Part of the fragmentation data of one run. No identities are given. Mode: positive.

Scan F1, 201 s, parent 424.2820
96.994   6;
222.125   8;
237.149   72;
252.136   5;
265.142   3;
266.151   23;
282.148   3;
323.226   11;
341.237   4;
364.215   8;
378.277   10;
383.289   2;
407.330   2;
424.283   100

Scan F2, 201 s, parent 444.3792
59.063   80;
199.169   2;
311.294   3;
324.230   3;
384.252   2;
427.378   3;
444.378   100

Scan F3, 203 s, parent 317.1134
107.049   7;
107.069   4;
121.025   3;
121.100   1;
135.080   13;
149.140   2;
163.111   13;
191.110   3;
256.963   33;
274.976   10;
317.115   100

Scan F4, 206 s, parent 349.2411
95.091   1;
128.958   2;
153.019   1;
154.031   1;
169.067   1;
231.137   1;
272.982   1;
286.893   4;
286.909   2;
291.029   1;
308.289   2;
314.929   5;
331.957   2;
349.242   100

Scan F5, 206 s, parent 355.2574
83.088   1;
111.121   3;
234.900   1;
234.906   1;
285.298   2;
295.105   2;
310.314   5;
320.336   1;
323.297   1;
337.297   1;
337.335   3;
337.363   5;
338.228   1;
355.258   100

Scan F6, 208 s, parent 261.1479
98.974   100;
99.979   15;
128.951   3;
140.004   25;
141.003   11;
158.997   11;
159.037   23;
160.038   51;
177.052   8;
178.044   12;
200.056   17;
200.968   13;
201.062   4

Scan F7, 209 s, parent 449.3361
59.062   28;
59.075   4;
291.238   3;
389.195   1;
407.263   4;
431.351   4;
449.343   100

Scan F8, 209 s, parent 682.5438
71.087   1;
89.062   2;
133.084   5;
177.110   3;
256.300   11;
295.302   1;
327.204   1;
399.257   3;
415.253   3;
665.523   12;
682.546   100

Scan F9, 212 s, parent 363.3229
81.071   1;
139.073   1;
149.023   8;
209.148   9;
242.992   2;
251.042   6;
251.198   18;
254.259   1;
303.289   1;
306.310   1;
328.294   4;
345.276   2;
345.325   3;
363.323   100

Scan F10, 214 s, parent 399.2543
173.097   4;
199.072   7;
255.194   6;
256.964   16;
274.973   6;
296.291   4;
299.160   13;
338.967   41;
353.317   4;
363.302   4;
381.313   13;
381.333   5;
381.353   4;
399.254   100

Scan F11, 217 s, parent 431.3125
88.112   2;
123.115   1;
129.053   1;
141.125   1;
311.298   2;
312.297   9;
349.064   1;
371.227   2;
390.231   4;
431.312   100

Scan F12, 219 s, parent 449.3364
59.063   100;
149.023   34;
389.338   4;
417.340   7;
431.352   4;
431.389   9;
449.335   81

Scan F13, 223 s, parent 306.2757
57.073   1;
71.087   4;
88.113   2;
219.170   9;
306.276   100

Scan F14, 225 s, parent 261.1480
98.976   100;
99.978   26;
107.052   13;
135.085   13;
140.003   29;
140.016   10;
141.006   15;
158.994   11;
159.031   11;
159.992   11;
160.039   53;
163.111   4;
201.063   30

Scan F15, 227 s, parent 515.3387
59.062   13;
59.074   4;
413.265   3;
414.269   5;
455.216   2;
479.298   2;
497.356   1;
497.748   2;
515.338   100

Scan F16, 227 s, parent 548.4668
270.315   100;
548.466   30

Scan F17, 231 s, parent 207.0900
80.946   35;
164.954   100;
165.966   50;
189.160   54

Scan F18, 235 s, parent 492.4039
60.082   2;
88.110   2;
102.090   5;
102.128   100;
244.175   4;
251.048   11;
307.106   18;
363.170   42;
379.164   2;
380.171   5;
391.284   3;
419.233   28;
475.295   51;
492.399   37

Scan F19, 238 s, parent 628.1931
223.063   25;
241.074   4;
266.999   18;
281.051   21;
285.010   5;
297.082   12;
341.017   18;
355.069   84;
359.022   5;
371.100   100;
429.091   11;
445.120   28;
593.159   7;
628.195   63

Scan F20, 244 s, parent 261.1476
54.996   7;
98.977   100;
99.980   49;
116.987   10;
140.002   18;
141.003   11;
149.025   11;
158.998   15;
159.032   11;
160.037   11;
178.051   8;
201.027   4;
201.058   25;
244.142   5

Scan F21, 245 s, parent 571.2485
301.141   5;
413.264   100;
571.255   61

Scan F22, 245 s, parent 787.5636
173.042   3;
184.073   3;
285.167   9;
396.290   2;
397.291   78;
415.303   15;
787.568   100

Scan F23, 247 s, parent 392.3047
57.072   3;
71.087   4;
113.133   2;
149.023   100;
150.027   52;
167.034   13;
168.037   7;
279.159   3;
280.163   6

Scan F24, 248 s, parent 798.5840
113.132   3;
149.023   27;
167.033   9;
261.148   5;
279.159   11;
391.284   100;
408.311   3

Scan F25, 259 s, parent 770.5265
184.073   3;
585.485   3;
587.461   15;
611.466   1;
629.479   2;
711.455   13;
752.509   2;
752.532   2;
770.530   100

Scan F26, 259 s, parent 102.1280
58.067   5;
59.899   2;
60.047   65;
60.083   41;
72.082   2;
74.097   2;
102.129   100

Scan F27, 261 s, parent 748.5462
184.073   25;
730.537   14;
746.133   1;
748.547   100

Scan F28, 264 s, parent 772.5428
184.073   16;
494.328   1;
587.501   1;
589.470   2;
613.489   1;
631.497   1;
713.467   2;
754.540   11;
770.060   2;
772.547   100

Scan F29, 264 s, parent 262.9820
82.999   6;
101.010   16;
104.992   60;
119.017   5;
128.953   3;
132.139   9;
139.042   4;
143.054   10;
161.030   4;
161.064   8;
180.976   9;
203.018   4;
203.111   15;
262.978   100

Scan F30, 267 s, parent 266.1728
121.028   14;
122.035   6;
149.023   92;
150.026   98;
165.001   5;
206.087   4;
231.162   8;
266.171   100

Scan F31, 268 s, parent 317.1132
98.974   12;
128.957   4;
136.924   3;
196.916   7;
238.872   4;
256.964   92;
256.991   8;
274.978   15;
275.008   3;
292.987   8;
317.114   100

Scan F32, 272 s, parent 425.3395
88.112   12;
123.116   1;
142.119   2;
282.274   1;
309.322   1;
310.309   2;
313.179   2;
327.333   1;
338.339   1;
351.227   1;
352.362   1;
369.246   3;
407.351   2;
425.338   100

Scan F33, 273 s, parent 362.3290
120.102   1;
161.137   1;
164.078   1;
241.992   1;
258.996   1;
260.957   1;
283.259   1;
292.260   22;
302.146   3;
318.296   2;
345.157   1;
345.302   1;
362.329   100

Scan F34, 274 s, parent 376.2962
71.086   1;
198.228   1;
256.964   11;
274.969   2;
298.890   2;
316.925   1;
317.025   1;
359.315   1;
359.340   2;
359.368   1;
376.298   100

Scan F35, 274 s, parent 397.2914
59.061   6;
139.111   5;
155.028   13;
173.042   26;
256.964   4;
282.318   4;
285.169   12;
336.974   9;
337.310   5;
338.334   11;
338.965   6;
379.327   7;
379.356   5;
397.293   100

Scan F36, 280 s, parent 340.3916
57.073   1;
71.086   1;
71.099   1;
167.086   1;
243.108   1;
254.281   11;
270.318   7;
298.308   3;
340.392   100

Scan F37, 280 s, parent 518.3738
159.063   6;
249.069   14;
305.130   27;
361.192   88;
417.255   44;
417.292   4;
473.321   74;
518.375   100

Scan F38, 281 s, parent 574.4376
102.128   40;
149.024   2;
236.163   1;
279.158   5;
284.333   9;
299.245   2;
305.130   2;
329.163   1;
361.190   5;
417.254   7;
473.316   9;
539.432   3;
557.391   1;
574.437   100

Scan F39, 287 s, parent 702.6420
184.073   5;
284.330   100;
341.018   3;
355.070   7;
356.071   6;
371.103   6;
372.100   6;
429.085   4;
430.087   5;
445.119   4;
446.119   4;
519.437   12;
643.427   11;
702.639   22

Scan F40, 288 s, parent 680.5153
184.073   24;
185.080   1;
284.330   12;
416.189   1;
624.386   3;
662.502   1;
663.460   3;
678.339   1;
680.520   100

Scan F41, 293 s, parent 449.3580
59.063   17;
449.359   100

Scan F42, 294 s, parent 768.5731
184.072   18;
284.330   2;
413.265   1;
429.203   2;
430.205   2;
460.249   2;
585.448   12;
627.498   2;
627.531   2;
709.437   16;
709.474   1;
750.482   2;
766.057   2;
768.569   100

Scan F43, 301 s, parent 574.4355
88.113   10;
203.092   1;
242.250   2;
285.170   1;
474.343   1;
526.411   2;
572.666   1;
574.434   100

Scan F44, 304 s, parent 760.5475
184.072   100;
574.484   5;
575.495   8;
601.519   32;
619.523   10;
701.473   4;
702.504   12;
742.540   61;
758.110   2

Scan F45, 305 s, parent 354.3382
57.036   2;
57.071   3;
88.115   2;
103.074   5;
103.082   3;
175.132   5;
254.286   3;
268.298   43;
271.947   3;
284.296   3;
298.310   5;
312.322   21;
337.213   4;
354.336   100

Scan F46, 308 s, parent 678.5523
184.073   33;
185.075   14;
186.077   15;
187.080   2;
660.543   1;
678.553   100

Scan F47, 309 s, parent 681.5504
468.474   2;
474.468   2;
492.476   1;
498.487   18;
622.478   35;
681.551   100

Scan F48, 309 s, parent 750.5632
146.982   3;
184.073   28;
478.328   2;
496.339   6;
545.454   4;
567.437   18;
691.429   19;
732.553   1;
748.109   1;
750.561   100

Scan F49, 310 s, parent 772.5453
184.072   4;
313.272   1;
382.439   2;
431.185   1;
587.500   1;
589.479   17;
685.413   2;
698.520   1;
713.471   13;
714.501   1;
754.536   1;
770.047   1;
770.095   1;
772.545   100

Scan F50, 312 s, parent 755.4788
184.073   4;
337.271   2;
339.290   2;
514.463   17;
549.477   4;
614.492   3;
614.520   4;
638.454   26;
696.426   5;
696.479   5;
697.524   76;
705.486   4;
737.510   3;
755.486   100

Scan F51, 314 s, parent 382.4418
57.077   1;
85.103   1;
87.045   1;
186.228   1;
195.117   1;
214.252   1;
270.318   1;
279.209   1;
301.138   5;
338.340   1;
349.282   1;
350.313   1;
364.323   3;
382.439   100

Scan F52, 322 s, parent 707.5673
86.097   1;
125.000   1;
184.072   11;
185.075   2;
186.077   1;
494.485   2;
500.481   2;
518.491   1;
524.500   13;
566.491   1;
648.492   19;
705.285   1;
707.563   100

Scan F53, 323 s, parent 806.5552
184.073   16;
207.997   4;
262.052   2;
535.332   3;
548.324   2;
599.503   3;
619.424   3;
621.482   3;
647.503   3;
648.410   2;
665.511   3;
724.542   3;
788.527   6;
806.550   100

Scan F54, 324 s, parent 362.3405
91.053   1;
95.085   1;
120.100   1;
123.117   2;
204.180   1;
362.337   100

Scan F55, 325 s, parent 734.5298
184.072   20;
311.258   2;
313.270   3;
339.288   10;
545.459   3;
547.716   3;
549.486   79;
551.462   3;
575.500   2;
593.509   4;
675.454   2;
716.542   3;
734.522   100

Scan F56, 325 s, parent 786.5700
184.073   30;
599.503   2;
600.506   3;
601.518   100;
627.532   4;
645.542   7;
726.503   6;
728.518   23;
768.544   3

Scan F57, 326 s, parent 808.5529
184.073   30;
207.997   9;
543.435   6;
623.500   100;
625.478   10;
625.511   19;
649.516   6;
667.432   8;
667.529   25;
723.544   8;
726.503   52;
749.503   31;
750.505   18;
790.536   12

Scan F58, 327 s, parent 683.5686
184.071   1;
494.491   4;
500.502   15;
624.494   31;
681.430   1;
683.566   100

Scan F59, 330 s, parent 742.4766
162.955   11;
184.073   80;
521.456   4;
543.440   3;
559.414   3;
601.485   3;
601.516   15;
667.424   2;
683.406   66;
683.477   3;
740.115   2;
742.484   100

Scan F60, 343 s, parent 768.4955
162.956   3;
184.073   9;
547.474   1;
585.428   1;
627.497   1;
627.534   5;
709.419   21;
768.494   100

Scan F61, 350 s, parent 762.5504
577.520   100;
621.489   32

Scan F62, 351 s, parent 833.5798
184.072   17;
185.077   6;
186.077   3;
606.406   1;
645.443   1;
646.437   1;
718.529   1;
830.888   1;
833.580   100

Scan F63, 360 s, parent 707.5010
86.098   3;
125.000   7;
184.073   100;
185.075   48;
705.266   9

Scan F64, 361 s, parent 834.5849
184.073   100;
207.997   83;
262.050   11;
341.304   6;
563.358   29;
576.366   8;
627.534   35;
647.453   25;
649.516   100;
675.447   5;
676.454   18;
692.450   10;
747.491   28;
831.832   5

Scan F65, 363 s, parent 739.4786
146.982   4;
311.259   2;
312.260   2;
314.277   3;
516.517   2;
523.474   6;
545.457   7;
556.507   50;
597.486   9;
598.491   100;
669.448   3;
680.499   79;
728.523   4

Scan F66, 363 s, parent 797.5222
166.066   2;
184.074   37;
185.077   7;
186.077   3;
187.081   2;
195.000   4;
625.521   3;
737.440   2;
738.446   9;
739.580   3;
778.530   2;
782.569   6;
794.986   5;
797.526   100

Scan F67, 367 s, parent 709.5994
125.001   2;
184.073   37;
185.076   15;
186.077   16;
187.081   4;
188.081   1;
522.521   1;
705.592   1;
709.600   100

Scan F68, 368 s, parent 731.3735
184.073   100;
185.076   15

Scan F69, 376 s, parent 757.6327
184.074   100;
185.077   8;
756.125   3

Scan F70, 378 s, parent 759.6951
86.098   4;
125.000   8;
184.073   100;
184.957   6;
185.075   34;
757.130   11

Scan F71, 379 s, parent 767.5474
184.073   3;
579.536   4;
580.539   6;
581.541   4;
582.544   13;
624.505   13;
625.513   14;
626.517   100;
754.530   2;
758.570   6;
759.570   6

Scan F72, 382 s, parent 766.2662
184.074   3;
339.290   3;
579.535   2;
580.536   4;
581.540   17;
623.502   2;
624.504   2;
625.517   100

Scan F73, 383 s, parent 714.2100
184.072   5;
278.288   14;
296.298   2;
313.276   2;
341.303   6;
516.516   9;
534.525   24;
552.534   4;
573.487   100;
579.526   4;
599.503   7;
599.514   6;
696.576   48;
697.491   7

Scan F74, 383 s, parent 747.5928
125.000   3;
184.073   100;
185.076   29;
745.165   5

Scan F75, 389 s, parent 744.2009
184.073   18;
549.489   2;
575.501   5;
601.519   8;
602.522   16;
603.526   100

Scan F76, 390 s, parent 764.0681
579.533   100;
623.502   30;
721.477   6

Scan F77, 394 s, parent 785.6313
86.098   3;
125.000   7;
184.073   100;
185.075   43;
783.059   11

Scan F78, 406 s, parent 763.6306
125.000   3;
184.073   100;
185.076   52;
186.078   39;
187.080   6;
761.132   5

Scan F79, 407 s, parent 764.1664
125.000   3;
184.073   100;
185.076   48;
186.078   45;
187.081   11;
579.534   32;
623.500   12;
721.477   4

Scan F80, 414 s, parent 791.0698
125.001   9;
164.008   11;
184.073   89;
185.076   23;
186.077   29;
187.080   7;
605.551   9;
606.554   34;
628.543   11;
649.520   20;
650.521   100;
747.497   10;
748.497   43;
786.602   34

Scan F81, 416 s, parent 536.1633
147.064   13;
149.043   7;
207.032   5;
221.085   8;
223.065   4;
265.019   3;
281.051   85;
299.063   19;
326.967   19;
341.015   13;
415.035   26;
503.106   43;
519.136   35;
536.164   100

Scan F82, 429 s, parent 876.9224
340.394   100;
537.535   12;
876.922   86

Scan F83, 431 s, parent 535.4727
252.268   10;
253.271   10;
264.268   94;
265.272   100;
270.279   2;
271.282   2;
282.279   13;
283.282   15;
505.517   7;
517.518   23

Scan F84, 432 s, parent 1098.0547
559.516   46;
560.520   80;
561.523   39;
1098.053   100

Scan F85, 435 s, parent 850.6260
162.955   1;
184.072   18;
618.555   1;
667.504   1;
763.604   6;
768.597   1;
784.572   1;
785.600   1;
790.508   1;
791.498   13;
847.882   1;
850.629   100

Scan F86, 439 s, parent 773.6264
184.073   21;
341.305   3;
342.309   6;
343.311   4;
579.534   3;
630.553   21;
631.557   17;
632.560   100

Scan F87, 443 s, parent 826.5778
162.955   9;
184.073   100;
198.088   4;
629.543   5;
643.505   3;
767.498   74;
812.615   4;
823.919   5

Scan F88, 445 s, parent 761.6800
184.074   100;
185.076   7

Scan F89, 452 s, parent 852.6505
162.954   2;
184.072   16;
631.562   1;
669.520   1;
750.568   1;
793.513   19;
793.574   1;
823.072   1;
849.831   1;
849.878   1;
852.646   100

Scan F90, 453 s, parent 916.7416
184.072   3;
185.079   1;
307.261   1;
309.278   18;
311.290   1;
338.115   10;
775.529   1;
815.619   1;
815.639   3;
834.594   3;
834.634   1;
913.768   1;
913.825   1;
916.746   100

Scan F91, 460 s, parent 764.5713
102.128   21;
184.073   6;
185.076   2;
186.077   1;
495.266   3;
551.328   6;
579.536   6;
607.391   7;
663.454   20;
764.582   100

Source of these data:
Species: Homo sapiens
Medium: delipidated serum DMEM
Material: cells
Method: QTOF positive mode
Dose: 200 uM
Treatment: oleic acid
Time: 24 h
Genotype: empty vector
Strain: Huh7 Lok cell line
Data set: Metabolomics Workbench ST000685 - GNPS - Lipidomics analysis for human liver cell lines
